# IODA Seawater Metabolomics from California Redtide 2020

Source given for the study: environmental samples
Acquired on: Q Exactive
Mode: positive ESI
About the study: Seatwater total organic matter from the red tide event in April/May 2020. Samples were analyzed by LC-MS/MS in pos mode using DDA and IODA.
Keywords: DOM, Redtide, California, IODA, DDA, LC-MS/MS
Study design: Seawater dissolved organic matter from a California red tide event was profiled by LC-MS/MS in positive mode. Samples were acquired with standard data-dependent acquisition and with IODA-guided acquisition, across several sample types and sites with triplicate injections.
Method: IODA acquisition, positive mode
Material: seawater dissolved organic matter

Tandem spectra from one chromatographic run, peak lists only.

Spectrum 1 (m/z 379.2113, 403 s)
```
379.2149 : 0.82
361.1639 : 0.71
329.1750 : 0.57
181.1223 : 1.00
163.1117 : 0.85
125.0598 : 0.55
121.0650 : 0.49
119.0857 : 0.51
105.0703 : 0.49
86.0970 : 0.49
```

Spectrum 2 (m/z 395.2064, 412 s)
```
345.1695 : 1.00
319.1537 : 0.38
303.1588 : 0.97
287.1277 : 0.58
261.1122 : 0.30
259.1326 : 0.40
245.1169 : 0.31
219.1010 : 0.27
217.1225 : 0.22
191.0702 : 0.41
```

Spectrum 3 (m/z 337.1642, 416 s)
```
337.1627 : 1.00
319.1540 : 0.62
301.1434 : 0.35
277.1436 : 0.42
273.1487 : 0.39
259.1330 : 0.44
145.1013 : 0.34
119.0857 : 0.37
109.0651 : 0.37
107.0859 : 0.41
```

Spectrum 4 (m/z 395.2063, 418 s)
```
363.1813 : 0.41
345.1695 : 1.00
327.1590 : 0.28
303.1589 : 0.91
287.1281 : 0.32
285.1488 : 0.33
259.1327 : 0.24
191.0701 : 0.41
149.0598 : 0.24
107.0858 : 0.24
```

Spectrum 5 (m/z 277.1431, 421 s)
```
277.1431 : 1.00
259.1334 : 0.36
245.1164 : 0.21
231.1379 : 0.30
217.1221 : 0.35
199.1117 : 0.28
171.1168 : 0.23
157.1012 : 0.23
157.0499 : 0.25
109.0652 : 0.28
```

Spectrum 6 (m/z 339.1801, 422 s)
```
339.1781 : 1.00
321.1703 : 0.55
219.1013 : 0.70
143.0729 : 0.89
138.0914 : 0.57
119.0857 : 0.56
109.0652 : 0.55
107.0859 : 0.57
105.0703 : 0.54
95.0861 : 0.55
```

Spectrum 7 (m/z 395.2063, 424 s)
```
377.1976 : 0.21
363.1810 : 0.22
345.1695 : 1.00
303.1589 : 0.88
287.1281 : 0.31
285.1485 : 0.18
261.1490 : 0.20
191.0702 : 0.34
119.0858 : 0.19
107.0859 : 0.21
```

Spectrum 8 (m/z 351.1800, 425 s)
```
351.1788 : 1.00
333.1693 : 0.46
234.1488 : 0.48
133.1012 : 0.37
119.0857 : 0.40
109.0651 : 0.46
107.0859 : 0.38
101.0601 : 0.82
95.0496 : 0.46
86.0969 : 0.60
```

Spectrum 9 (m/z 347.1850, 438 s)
```
347.1851 : 1.00
329.1751 : 0.65
311.1646 : 0.41
287.1646 : 0.33
283.1692 : 0.34
269.1539 : 0.34
157.1005 : 0.38
119.0857 : 0.30
107.0859 : 0.28
81.0705 : 0.29
```

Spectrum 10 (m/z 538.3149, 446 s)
```
431.2813 : 0.72
413.2694 : 0.68
279.0994 : 1.00
207.1744 : 0.83
207.1015 : 0.68
201.0679 : 0.90
189.1637 : 0.67
189.0910 : 0.68
119.0858 : 0.97
95.0860 : 0.70
```

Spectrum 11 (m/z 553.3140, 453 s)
```
275.1043 : 0.64
207.1743 : 0.61
189.0910 : 1.00
161.0961 : 0.79
147.0806 : 0.64
143.0857 : 0.91
133.1013 : 0.59
119.0858 : 0.85
95.0860 : 0.72
93.0704 : 0.59
```

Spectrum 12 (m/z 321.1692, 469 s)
```
321.1678 : 1.00
303.1589 : 0.30
261.1488 : 0.27
243.1381 : 0.24
119.0858 : 0.23
109.1015 : 0.24
109.0651 : 0.22
107.0859 : 0.24
105.0703 : 0.21
93.0704 : 0.21
```
